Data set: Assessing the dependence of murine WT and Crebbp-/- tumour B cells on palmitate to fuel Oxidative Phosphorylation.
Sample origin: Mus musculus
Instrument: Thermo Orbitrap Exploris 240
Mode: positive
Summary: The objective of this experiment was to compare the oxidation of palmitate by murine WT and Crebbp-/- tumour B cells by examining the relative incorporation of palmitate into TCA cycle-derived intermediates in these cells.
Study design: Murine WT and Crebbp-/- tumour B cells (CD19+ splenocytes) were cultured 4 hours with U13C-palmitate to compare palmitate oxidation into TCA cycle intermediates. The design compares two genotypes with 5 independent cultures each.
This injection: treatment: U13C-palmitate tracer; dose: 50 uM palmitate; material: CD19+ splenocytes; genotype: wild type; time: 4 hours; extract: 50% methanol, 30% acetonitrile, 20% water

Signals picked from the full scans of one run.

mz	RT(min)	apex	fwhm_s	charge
102.091	7.18	4.5e4	25	-
461.130	7.18	4.3e4	23	-
102.055	7.19	2.9e5	13	-
74.060	7.19	2.4e5	21	-
447.161	7.19	1.8e5	28	-
315.301	7.19	8.1e4	37	-
291.640	7.19	7.9e4	28	-
331.154	7.19	7.8e4	9	-
375.117	7.19	5.7e4	8	-
284.295	7.19	5.1e4	10	-
587.249	7.19	5.0e4	8	-
175.108	7.19	4.2e4	56	-
84.044	7.19	4.1e4	46	-
118.086	7.21	7.3e5	15	-
189.123	7.21	5.5e4	9	-
405.200	7.22	3.1e5	33	-
446.169	7.22	3.1e5	34	-
229.118	7.22	4.6e4	97	-
240.123	7.22	4.1e4	46	-
216.066	7.24	8.5e4	36	-
72.081	7.24	4.6e4	17	-
280.092	7.24	4.5e4	8	-
190.107	7.25	4.5e5	7	-
276.192	7.25	4.2e5	10	1
487.279	7.25	1.3e5	10	1
171.115	7.25	8.9e4	7	-
128.954	7.25	6.2e4	26	-
402.128	7.27	1.2e5	4	-
85.076	7.27	8.8e4	7	-
406.203	7.27	6.6e4	28	-
596.077	7.27	5.5e4	6	-
143.082	7.27	4.9e4	82	-
570.180	7.29	3.4e5	5	1
381.074	7.29	1.7e5	5	-
187.108	7.29	1.5e5	71	-
191.103	7.29	1.1e5	7	-
785.182	7.29	5.0e4	7	-
335.158	7.29	5.0e4	23	-
326.160	7.29	4.5e4	7	-
190.107	7.30	4.5e5	21	-
574.095	7.30	3.3e5	9	1
169.986	7.30	2.4e5	6	-
359.092	7.30	1.6e5	7	-
506.088	7.30	9.4e4	4	-
194.102	7.30	8.0e4	34	-
421.174	7.30	4.7e4	19	-
286.238	7.30	4.5e4	48	-
264.159	7.30	4.4e4	42	-
589.650	7.30	4.4e4	4	-
484.107	7.32	7.0e5	6	1
500.071	7.32	6.6e4	4	-
820.209	7.32	5.8e4	4	-
161.107	7.33	9.9e5	105	-
734.136	7.33	2.1e5	5	1
609.121	7.33	1.8e5	6	-
546.614	7.33	6.8e4	5	-
798.227	7.33	4.7e4	5	-
524.135	7.33	4.3e4	4	-
398.033	7.35	6.3e5	18	-
147.092	7.35	3.8e5	29	-
578.274	7.35	1.7e5	63	-
174.087	7.35	9.8e4	19	-
299.160	7.35	8.0e4	55	-
588.142	7.35	6.7e4	16	-
796.643	7.35	6.3e4	4	-
380.337	7.35	4.2e4	9	-
523.048	7.36	6.5e5	15	-
712.154	7.36	3.6e5	14	-
212.075	7.36	5.6e4	6	-
754.605	7.36	5.1e4	11	-
648.063	7.38	3.6e5	12	-
349.118	7.38	1.1e5	29	-
212.054	7.38	1.1e5	30	-
650.058	7.38	7.6e4	11	-
332.517	7.38	7.3e4	9	-
132.062	7.38	7.2e4	4	-
817.112	7.38	7.0e4	13	-
109.076	7.38	6.9e4	44	-
854.195	7.38	6.0e4	11	-
230.175	7.38	5.6e4	17	-
239.200	7.38	4.6e4	41	-
103.087	7.39	8.5e5	4	-
773.078	7.39	8.0e5	14	-
212.088	7.39	6.2e5	16	-
101.071	7.39	1.8e5	4	-
212.106	7.39	1.8e5	11	-
128.082	7.39	1.7e5	61	-
126.103	7.39	1.5e5	5	-
833.107	7.39	1.1e5	7	-
697.602	7.39	1.0e5	7	-
167.048	7.39	9.0e4	11	-
837.169	7.39	7.7e4	13	-
836.583	7.39	7.3e4	7	-
565.188	7.39	7.0e4	13	-
742.615	7.39	5.7e4	9	-
776.075	7.39	5.0e4	10	-
634.594	7.39	4.9e4	6	-
229.085	7.39	4.9e4	8	-
143.049	7.41	6.1e5	9	-
876.110	7.41	4.4e5	7	1
164.143	7.41	4.3e5	42	-
751.095	7.41	3.7e5	8	1
637.072	7.41	1.7e5	7	1
699.579	7.41	1.5e5	8	2
811.159	7.41	1.2e5	8	2
768.623	7.41	1.2e5	6	1
146.980	7.41	1.1e5	18	-
643.107	7.41	1.1e5	8	-
822.116	7.41	9.8e4	6	2
688.589	7.41	9.8e4	4	-
108.011	7.41	9.5e4	12	-
252.036	7.41	7.3e4	10	-
884.623	7.41	6.8e4	5	-
158.081	7.41	6.2e4	147	-
762.086	7.41	5.9e4	7	-
257.080	7.41	5.3e4	7	-
112.076	7.41	4.8e4	46	-
175.133	7.41	4.8e4	83	-
518.093	7.42	4.0e5	11	-
768.122	7.42	3.4e5	7	1
697.101	7.42	2.7e5	7	1
127.021	7.42	2.2e5	8	-
830.630	7.42	1.6e5	6	1
327.008	7.42	1.2e5	93	-
395.025	7.42	1.2e5	12	-
813.636	7.42	1.1e5	8	-
393.078	7.42	9.1e4	11	-
632.124	7.42	8.8e4	8	-
520.088	7.42	7.8e4	7	-
325.143	7.42	6.6e4	8	-
574.563	7.42	5.7e4	6	-
398.021	7.42	5.5e4	16	-
294.134	7.42	5.0e4	32	-
95.061	7.44	1.0e6	40	-
86.060	7.44	7.4e5	14	-
213.092	7.44	2.8e5	59	-
507.110	7.44	1.4e5	8	-
700.578	7.44	1.2e5	9	-
114.055	7.44	1.0e5	8	-
714.150	7.44	8.9e4	13	-
824.594	7.44	8.8e4	6	-
388.342	7.44	6.6e4	112	-
834.107	7.44	6.4e4	8	-
366.133	7.44	6.0e4	10	-
763.085	7.44	5.3e4	5	-
226.159	7.44	5.1e4	23	-
579.278	7.44	5.0e4	109	-
514.276	7.44	4.7e4	7	-
150.128	7.46	2.5e5	35	-
362.084	7.46	1.8e5	8	-
144.982	7.46	1.6e5	59	-
710.570	7.46	1.2e5	10	-
893.137	7.46	1.1e5	7	1
898.093	7.46	1.0e5	10	-
770.600	7.46	9.8e4	8	-
649.063	7.46	8.8e4	11	-
127.020	7.46	7.9e4	15	-
878.620	7.46	7.0e4	9	-
637.573	7.46	6.7e4	8	-
226.993	7.46	6.7e4	16	-
133.063	7.46	5.8e4	8	-
223.116	7.46	5.6e4	5	-
149.060	7.46	4.6e4	49	-
775.073	7.47	2.0e5	14	-
774.080	7.47	1.5e5	12	-
585.555	7.47	1.5e5	11	-
270.010	7.47	1.1e5	10	-
401.195	7.47	7.6e4	51	-
284.107	7.47	6.9e4	9	-
835.585	7.47	6.6e4	7	-
270.148	7.47	6.3e4	12	-
312.326	7.47	5.8e4	38	-
814.137	7.47	5.6e4	9	-
751.129	7.47	5.5e4	8	-
316.285	7.47	5.1e4	24	-
503.577	7.47	4.6e4	7	-
210.043	7.47	4.2e4	7	-
212.089	7.49	6.3e5	21	-
525.043	7.49	1.2e5	15	-
400.029	7.49	9.7e4	18	-
589.135	7.49	8.3e4	15	-
198.124	7.49	8.2e4	46	-
259.107	7.49	5.8e4	7	-
438.061	7.49	5.4e4	14	-
104.107	7.49	4.9e4	7	-
421.233	7.49	4.4e4	9	-
587.139	7.50	3.9e5	17	-
469.198	7.50	1.2e5	9	-
691.099	7.50	9.9e4	13	1
713.157	7.50	7.2e4	14	-
795.060	7.50	6.9e4	6	-
671.629	7.50	6.3e4	9	1
524.051	7.50	5.9e4	15	-
816.115	7.50	4.7e4	5	-
80.037	7.50	4.5e4	30	-
475.705	7.50	4.4e4	12	-
212.100	7.52	9.6e5	18	-
212.103	7.52	4.5e5	14	-
156.077	7.52	4.3e5	6	-
859.151	7.52	3.3e5	7	1
